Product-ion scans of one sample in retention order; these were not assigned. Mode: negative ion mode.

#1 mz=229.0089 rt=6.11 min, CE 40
strong (>30%): 161.0010 188.9963 209.0047 229.0117
medium (5-30%): 92.9946 108.9895 140.9947 142.9914 168.9899 178.9919 180.9909 181.0095 208.9848
weak (<5%): 58.9928 68.9951 70.9930 116.9943 118.9926 121.0094 123.0050 130.9928 132.9814 132.9911 138.9990 141.0147 143.0117 152.9967 159.0069 160.9757 164.9977 168.1474 171.1047 173.0016 199.0203 200.9985 212.1376

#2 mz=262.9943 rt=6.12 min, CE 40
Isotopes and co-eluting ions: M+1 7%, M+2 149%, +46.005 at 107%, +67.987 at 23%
strong (>30%): 194.9871 202.9923 223.0016 242.9901 243.0158 262.9971
medium (5-30%): 116.9946 128.9948 132.9893 156.9899 166.9920 176.9956 178.9922 183.0075 187.0004 195.0058 198.9988 203.0125 214.9925 222.9828
weak (<5%): 92.9955 130.9934 147.0065 152.9972 154.9936 159.0066 164.9975 173.0035 175.0014 182.9887 197.0047 215.0132 216.9036 216.9301 235.0024 242.9467

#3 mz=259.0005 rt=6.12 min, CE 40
strong (>30%): 190.9924 192.9888 218.9866 238.9933 259.0042
medium (5-30%): 68.9944 92.9946 102.9477 111.0052 116.9944 118.9937 132.9911 140.9949 142.9917 146.9377 152.9950 154.9935 168.9909 170.9891 171.0076 175.0002 182.9889 188.9975 190.9281 191.0120 199.0026 211.0001 214.8027 214.8289 219.0081 230.9851
weak (<5%): 123.0057 178.9949 198.9830 202.9951 231.0083

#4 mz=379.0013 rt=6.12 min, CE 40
strong (>30%): 146.9603 174.9555 379.0022
medium (5-30%): 57.0336 115.0876 118.9665 178.9924 202.9931 214.9942 230.9897 240.9929 242.9434 250.9916 252.9884 271.0009 278.9929 290.9851 298.9930 318.9874 338.9949 359.0019
weak (<5%): 112.9857 128.9961 164.9973 182.9899 190.9939 206.9891 211.0007 215.0146 223.0006 226.9963 247.0024 264.9928 268.9864 300.9793 310.9949

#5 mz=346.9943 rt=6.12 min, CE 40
strong (>30%): 238.9920 240.9887 266.9918 278.9908 286.9994 306.9874 326.9946
medium (5-30%): 68.9947 92.9952 112.9856 116.9958 140.9959 152.9966 178.9943 183.0066 190.9941 194.9890 199.0010 202.9944 203.0139 211.0013 214.9955 216.9916 218.9862 219.0096 223.0010 226.9958 228.9918 230.9893 247.0033 256.9877 259.0013 298.9988 300.9967 307.0148 327.0237

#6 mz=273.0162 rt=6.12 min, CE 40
strong (>30%): 204.9918 232.9868 252.9935
medium (5-30%): 116.9945 128.9947 140.9949 149.0028 156.9902 164.9975 166.9919 169.0099 176.9952 178.9921 182.9889 185.0039 186.9982 192.9912 202.9925 205.0103 206.9859 212.9970 214.2470 214.2735 216.9893 222.9989 224.9950 233.0066 244.9873 253.0239
weak (<5%): 92.9956 154.9937 184.9859 189.0167 197.0047 225.0201 252.9472

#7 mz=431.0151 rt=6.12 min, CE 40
strong (>30%): 214.2549 391.0032 411.0053 431.0140
medium (5-30%): 158.9791 178.9945 190.9941 202.9954 211.0019 214.2156 214.9952 216.9906 218.9894 223.0016 226.9699 226.9955 228.9919 238.9961 240.9925 243.0099 247.0016 259.0034 264.9927 267.0092 278.9869 287.0133 300.9895 302.9924 306.9868 314.9896 326.9932 342.9857 347.0091 350.9959 367.0249 370.9971

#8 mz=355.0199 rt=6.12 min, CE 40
strong (>30%): 190.9917 204.9886 210.9979 228.9879 231.0052 247.0013 251.0143 266.9907 274.9986 294.9861 295.0109 314.9934 334.9999
medium (5-30%): 68.9948 92.9955 108.9906 116.9958 140.9965 154.9913 178.9923 202.9950 206.9897 216.9923 218.9854 226.9951 238.9962 240.9926 242.9900 244.9875 248.9997 254.9918 270.9850 271.0202 286.9983 290.9919 306.9863

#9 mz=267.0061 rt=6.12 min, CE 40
strong (>30%): 140.9947 178.9920 206.9895 216.9889 226.9927 247.0001
medium (5-30%): 59.0131 68.9951 92.9954 116.9946 128.9950 149.0612 154.9937 156.9915 159.0069 161.0030 170.9890 176.9963 182.9890 189.0546 190.9918 197.0045 198.9990 199.1339 202.9956 207.0075 209.1179 214.9350 214.9609 218.9896 219.0081 223.0464 223.1003 223.1366 238.9918 249.1532

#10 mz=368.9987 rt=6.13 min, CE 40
strong (>30%): 178.9922 216.9889 244.9832 264.9897 284.9970 288.9949 328.9909 348.9981 369.0005
medium (5-30%): 116.9957 128.9962 164.9268 164.9971 183.1390 185.0012 194.9887 197.0033 205.0099 214.9924 216.2692 221.0041 225.0171 236.9984 240.9871 245.0228 248.9995 252.9884 268.9875 272.9970 280.9887 301.2057 305.0060 308.9927 325.2435 339.0554 354.0788

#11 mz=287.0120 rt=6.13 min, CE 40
strong (>30%): 216.9888 226.9923 247.0005 266.9903
medium (5-30%): 116.9944 140.9947 154.9917 170.9876 175.1120 176.9954 178.9922 190.9920 192.9892 199.0007 206.9893 207.0083 216.0402 218.9866 220.9836 227.0139 238.9923 267.0172
weak (<5%): 68.9950 92.9946 104.9956 108.9904 152.9971 160.0901 179.0119 182.9888 197.0027 199.0191 202.9947 219.1045 242.9854 266.9394

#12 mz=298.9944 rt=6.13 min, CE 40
strong (>30%): 238.9933 278.9911 284.0330 298.9976
medium (5-30%): 79.9561 92.9947 98.9547 116.9947 150.9897 166.9917 182.9890 190.9924 194.9893 202.9926 204.9896 211.0016 214.9960 218.9899 228.9888 230.9900 231.0119 232.9838 248.9951 250.9975 256.0385 259.0025 266.9633 279.0244 282.9951
weak (<5%): 140.9966 146.9904 152.9971 164.9977 192.9924 219.0087 223.0012

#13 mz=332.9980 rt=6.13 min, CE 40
strong (>30%): 178.9920 216.9891 228.9873 229.0116 244.9873 252.9883 264.9887 266.9908 272.9995 292.9908 293.0146 312.9995
medium (5-30%): 112.9858 116.9961 128.9966 140.9953 161.0037 166.9935 181.0099 188.9973 197.0052 204.9926 206.9867 209.0032 212.9998 214.9954 224.9967 226.9929 231.0081 233.0075 245.0079 248.9987 249.0208 265.1497 284.9984 300.9961

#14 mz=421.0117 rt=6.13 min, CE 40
strong (>30%): 215.2637 340.9912 380.9913 401.0050 421.0130
medium (5-30%): 92.9952 116.9957 128.9965 140.9961 148.9573 154.9931 170.9884 171.1036 178.9942 190.9941 205.0103 226.9948 228.9881 240.9906 248.9992 252.9915 256.9870 264.9932 266.9903 272.9990 276.9894 290.9921 292.9902 296.9991 301.0036 312.9949 314.9913 315.2563 332.9992 361.0005 375.2774

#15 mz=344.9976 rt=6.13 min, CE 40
strong (>30%): 190.9925 228.9884 256.9878 264.9932 276.9941 285.0003 304.9919 324.9991
medium (5-30%): 59.0131 68.9950 92.9953 116.9956 140.9964 152.9972 161.0018 171.1042 173.0036 178.9943 180.9914 193.0105 197.0047 200.9984 201.1148 209.0042 214.9954 216.9921 218.9873 221.0029 236.9997 238.9929 240.9914 241.0130 245.0061 278.9904 296.9991 316.9868

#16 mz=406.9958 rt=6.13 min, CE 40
strong (>30%): 92.9954 116.9959 166.9938 170.9886 204.9911 214.9947 216.9919 250.9965 252.9924 278.9897 283.0037 290.9910 318.9884 326.9944 339.0885 346.9927 366.9993 386.9999
medium (5-30%): 132.9909 190.9936 200.9978 212.9995 218.9887 230.9878 235.0002 238.9949 240.9921 242.9881 259.0042 262.9940 280.9863 286.9962 298.9957 302.9893 338.9905 339.1868

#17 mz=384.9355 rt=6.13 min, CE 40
strong (>30%): 112.9845
medium (5-30%): 180.9726 215.2149 240.9884 248.9603 260.9943 278.9861 281.0030 304.9916 324.9976 344.9922 364.9996
weak (<5%): 92.9955 116.9957 152.9966 173.0035 190.9944 200.9986 204.9905 209.0045 216.9919 218.9897 221.0053 228.9918 236.9987 238.9959 256.9861 264.9913 276.9937 285.0032 296.9983 316.9902

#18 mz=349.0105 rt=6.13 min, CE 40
strong (>30%): 216.9892 217.9466 240.9885 252.9881 261.0558 268.9883 288.9956 303.0660 308.9973 328.9931
medium (5-30%): 68.9951 92.9953 116.9960 128.9966 152.9966 166.9936 176.9974 178.9919 185.0020 194.9891 197.0050 200.9987 202.9920 205.0104 213.0000 218.9887 221.0046 223.0015 233.0056 244.9866 249.0009 261.0002 264.9939 272.9960 280.9881 331.0669

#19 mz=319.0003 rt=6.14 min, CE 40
strong (>30%): 238.9927 278.9910 298.9924 319.0002
medium (5-30%): 92.9945 112.9844 116.9945 128.9970 132.9911 140.9967 154.9935 164.9950 166.9917 170.9886 182.9888 187.0008 190.9946 194.9874 202.9925 204.9891 211.0015 214.9928 218.9894 222.9986 228.9887 230.9901 232.9833 235.0025 249.0000 250.9920 252.9932 254.9886 259.0025 279.0175 290.9844 300.9911

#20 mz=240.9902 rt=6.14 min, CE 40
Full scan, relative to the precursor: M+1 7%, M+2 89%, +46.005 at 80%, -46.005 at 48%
strong (>30%): 154.9918 220.9865 240.9930
medium (5-30%): 104.9948 152.9950 173.0013 180.9924 190.9924 192.9915 197.0027 200.9968 221.0058
weak (<5%): 68.9951 92.9943 104.9526 108.9905 110.9745 116.9946 132.9914 137.0030 140.9962 142.9922 144.9910 151.0017 156.9917 157.0095 164.9962 170.9895 173.1177 176.9982 181.0109 193.0095 212.9979 213.0166 220.9501 223.0304

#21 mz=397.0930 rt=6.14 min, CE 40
strong (>30%): 367.0461 382.0693 397.0988
medium (5-30%): 178.9941 185.0009 212.9989 216.1588 233.0036 240.9889 252.0461 252.9920 253.0140 268.9881 276.9946 283.0610 288.9879 290.9913 296.0333 309.0009 311.0566 314.0819 316.9932 329.1021 329.2379 336.9984 339.0513 356.9953 377.0017
weak (<5%): 192.9301 202.9940 205.0106 223.0006 228.9919 268.0410 300.9989 328.9906

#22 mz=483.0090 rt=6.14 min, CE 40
strong (>30%): 238.9961 240.9927 252.9929 259.0021 279.0089 290.9925 299.0163 300.9853 318.9862 319.0208 338.9916 339.0286 358.9998 379.0020 463.0082 483.0161
medium (5-30%): 78.9584 79.0145 80.1100 81.0628 84.9911 112.9862 142.9935 152.9985 178.9937 202.9956 216.9917 223.0020 250.9955 268.9863 273.0004 310.9944 399.0122 419.0245 422.9998 443.0198

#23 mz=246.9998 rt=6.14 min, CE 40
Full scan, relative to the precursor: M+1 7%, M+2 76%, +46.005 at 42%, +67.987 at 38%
strong (>30%): 130.9915 178.9919 206.9870 226.9930 247.0028
medium (5-30%): 118.9915 128.9946 140.9946 176.9959 180.9887 198.9985 207.0070
weak (<5%): 68.9952 78.9578 108.9905 110.9756 111.0048 116.9961 132.9908 137.0958 139.0000 147.0822 154.9937 156.9900 159.0044 161.0029 166.9952 168.9901 178.9507 187.0019 190.9940 197.0044 203.1437 218.9894 219.0083 226.9574

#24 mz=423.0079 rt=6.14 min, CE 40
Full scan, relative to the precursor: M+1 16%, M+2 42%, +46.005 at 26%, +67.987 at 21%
strong (>30%): 215.8856 278.9859 298.9918 319.0002 423.0122
medium (5-30%): 92.9951 116.9953 140.9962 178.9946 180.9914 190.9942 202.9940 211.0196 218.9863 226.9956 228.9920 240.9899 247.0030 248.9979 250.9939 256.9871 266.9880 274.9938 286.9966 296.9992 300.9966 302.9917 314.9917 316.9886 322.9975 339.0056 342.9901 362.9960 377.2896 382.9924 403.0058

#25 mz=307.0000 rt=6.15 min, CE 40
strong (>30%): 216.9889 266.9906 286.9984
medium (5-30%): 92.9946 96.9589 102.9556 112.9846 116.9947 134.0362 140.9949 152.9964 154.9921 160.0158 175.0393 178.9941 185.1179 190.9920 192.9890 193.0503 202.9945 218.9866 226.9923 238.9927 240.9888 247.0021 267.0161 278.9904
weak (<5%): 170.9889 171.1041 173.0041 180.9918 206.9894 223.0019 242.9876 259.0027 289.1852

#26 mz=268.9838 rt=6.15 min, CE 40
strong (>30%): 228.9886 248.9973 268.9875
medium (5-30%): 68.9945 116.9948 118.9915 132.9894 140.9946 152.9957 154.9917 161.0031 178.9922 180.9922 182.9866 188.9965 200.9965 202.9919 204.9892 209.0027 220.9864 221.0054 240.9888
weak (<5%): 92.9955 104.9954 108.9906 164.9964 168.9921 170.9887 173.0015 181.0091 185.0037 189.0153 192.9917 199.0011 218.9896 228.9528

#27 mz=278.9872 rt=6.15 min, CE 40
strong (>30%): 190.9921 192.9890 218.9869 238.9934 259.0025 278.9906
medium (5-30%): 68.9945 92.9946 116.9947 130.9915 132.9899 140.9951 142.9919 152.9957 166.9923 180.9889 202.9926 211.0011 211.1347 228.9886 230.9890 231.0104 250.9922
weak (<5%): 94.9936 96.9598 112.9858 145.0090 164.9969 173.0030 182.9887 194.9892 199.0026 209.0062 210.9822 211.0191 214.9957

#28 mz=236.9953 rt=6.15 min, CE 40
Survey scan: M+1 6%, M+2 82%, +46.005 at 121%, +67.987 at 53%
strong (>30%): 216.9890 236.9961
medium (5-30%): 140.9948 142.9915 166.9912 170.9870 176.9956 188.9965 197.0029
weak (<5%): 92.9933 104.9933 116.9933 120.9881 128.9948 149.0963 156.9888 161.0011 168.9893 180.9875 193.1224 196.9848 208.9834

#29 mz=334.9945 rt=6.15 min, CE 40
strong (>30%): 178.9923 190.9925 226.9921 228.9890 266.9906 274.9930 294.9863 314.9939
medium (5-30%): 92.9956 108.9908 116.9945 128.9970 140.9964 154.9939 166.9935 170.9882 182.9890 187.0007 188.9987 202.9950 204.9893 206.9895 207.0088 210.9990 216.9883 218.9891 231.0069 238.9958 244.9875 247.0014 248.9960 251.0150 254.9915 264.9928 286.9949 295.0156

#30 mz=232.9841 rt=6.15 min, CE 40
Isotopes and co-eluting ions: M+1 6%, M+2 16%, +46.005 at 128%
strong (>30%): 116.9946 166.9918 204.9889 232.9872
medium (5-30%): 152.9950 164.9979 173.0038 185.0017 192.9931 193.0105 205.0076 212.9998 213.0179
weak (<5%): 68.9953 70.9930 92.9956 112.9857 128.9963 136.9331 142.9942 144.9901 145.0106 147.0066 149.0025 154.9940 163.0012 164.9266 165.0162 169.0101 172.9867 182.9888 183.0075 184.9857 189.0171 189.1283 193.0276

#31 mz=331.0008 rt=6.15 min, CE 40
strong (>30%): 214.0695 290.9910 310.9909 331.0016
medium (5-30%): 116.9941 140.9964 166.9933 176.9978 178.9919 194.9888 197.0046 199.0014 202.9942 206.9894 214.9925 216.9892 223.0009 226.9931 230.9891 231.0101 235.0014 240.9888 242.9904 244.9833 246.9993 250.9929 261.0606 262.9975 264.9935 271.0016 300.9848 302.9913 303.0694
weak (<5%): 128.9953 164.9972 283.0065

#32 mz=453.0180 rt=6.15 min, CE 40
strong (>30%): 112.9845 248.9604
medium (5-30%): 180.9722 216.0726 240.9884 288.9953 433.0070
weak (<5%): 92.9952 116.9955 120.9905 128.9959 140.9963 146.9881 178.9942 204.9909 214.9948 216.9909 228.9909 252.9896 260.9967 268.9852 276.9925 297.0019 301.0062 304.9865 309.0010 316.9521 324.9936 328.9863 352.9868 372.9952 385.2274 392.9927 413.0067

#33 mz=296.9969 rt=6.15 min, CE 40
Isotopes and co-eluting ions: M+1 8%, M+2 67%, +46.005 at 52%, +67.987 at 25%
strong (>30%): 228.9886 256.9877 276.9944 296.9956
medium (5-30%): 68.9945 112.9843 116.9944 132.9899 140.9950 178.9920 188.9982 190.9921 209.0027 216.9900 217.7539 226.9932 236.9955 240.9922 248.9981 257.0132 268.9888
weak (<5%): 92.9955 108.9904 144.9917 152.9967 160.9760 161.0037 168.9915 173.0034 180.9919 182.9892 193.0099 200.9988 206.9893 211.0012 232.9854

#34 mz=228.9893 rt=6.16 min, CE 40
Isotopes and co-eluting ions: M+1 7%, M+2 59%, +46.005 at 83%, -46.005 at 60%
strong (>30%): 188.9965 209.0055 228.9918
medium (5-30%): 92.9946 108.9897 140.9948 142.9916 161.0011 168.9919 178.9922 180.9915 181.0100 208.9853 213.8212
weak (<5%): 58.9931 65.0027 68.9952 116.9942 118.9930 123.0052 130.9934 132.9814 132.9912 138.9995 141.0150 143.0118 152.9952 159.0056 160.9769 161.0236 164.9976 185.0051 199.0197 200.9991 213.7966 224.9999

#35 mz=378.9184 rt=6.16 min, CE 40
strong (>30%): 146.9603 174.9554
medium (5-30%): 202.9920 216.1593 240.9927 242.9436 250.9975 252.9886 278.9927 290.9912 298.9996 318.9879 338.9951 359.0023
weak (<5%): 68.9951 92.9954 112.9857 116.9959 118.9666 140.9964 178.9944 187.0189 214.9953 216.9903 223.0022 226.9965 228.9927 230.9902 233.0065 235.0011 242.9901 255.0080 268.9884 271.0029 300.9934 330.9867

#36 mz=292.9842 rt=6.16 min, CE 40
strong (>30%): 92.9945 252.9880 272.9993
medium (5-30%): 68.9945 89.0231 96.9597 112.9854 116.9948 128.9948 130.9915 140.9949 156.9920 157.0126 163.0003 164.9973 166.9921 176.9980 178.9919 185.0013 197.0037 202.9944 204.9916 205.0102 206.9866 212.9967 214.1495 216.9916 221.1206 223.0022 225.0021 226.9959 232.9858 233.0067 242.9855 244.9871 264.9926

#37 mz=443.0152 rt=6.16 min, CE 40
strong (>30%): 102.9555 300.9942 362.9954 374.2689 402.9957 423.0105 443.0141
medium (5-30%): 112.9859 202.9940 206.9906 211.0209 216.9916 223.0010 230.9897 235.0017 238.9330 238.9927 239.0168 240.9908 247.0027 250.9964 259.0238 266.9887 268.9859 271.0042 274.9959 276.9915 290.9888 298.9992 314.9913 316.9901 319.0004 339.0032 342.9908 375.2785 382.9971

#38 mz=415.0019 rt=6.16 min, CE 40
strong (>30%): 202.9921 215.8092 215.8361 222.9988 230.9907 240.9887 250.9933 268.9887 271.0015 291.0150 311.0164 314.9938 326.9941 334.9964 354.9938 375.0044 395.0088
medium (5-30%): 68.9952 108.9906 112.9855 116.9962 164.9966 170.9888 178.9947 190.9944 211.0206 211.1358 216.9918 218.9884 226.9952 238.9961 266.9920 279.1241 288.9921 306.9870 346.9950

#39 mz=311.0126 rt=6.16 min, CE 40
strong (>30%): 146.9603 174.9554 290.9915
medium (5-30%): 118.9650 178.9919 202.9921 204.9891 214.9922 216.9896 223.0004 230.9864 240.9884 242.9433 244.9872 250.9938 262.9974 271.0034 291.0248
weak (<5%): 68.9950 92.9953 112.9855 116.9956 130.9933 140.9963 154.9934 164.9973 166.9938 183.0087 194.9892 215.7880 215.8259 226.9960 231.0081 242.9904 243.0099 266.9906

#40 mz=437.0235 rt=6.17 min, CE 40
strong (>30%): 213.7597 252.9891 272.9954 293.0028 313.0087 356.9980
medium (5-30%): 86.9855 92.9949 154.9924 164.9275 164.9969 174.9563 178.9936 202.9948 204.9908 205.0101 214.9929 216.9919 223.0011 224.9962 228.9910 240.9890 244.9851 264.9921 266.9895 288.9933 290.9908 301.0070 316.9862 333.0179 336.9959 369.2342 377.0006 396.9967 417.0088 418.9676

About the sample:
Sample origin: Triticum aestivum
Instrument: Thermo Q Exactive HF-X Orbitrap
Method: negative polarity, C18
Material: grain
Strain: Zhengmai 7698
Extract: 80% methanol
Sample: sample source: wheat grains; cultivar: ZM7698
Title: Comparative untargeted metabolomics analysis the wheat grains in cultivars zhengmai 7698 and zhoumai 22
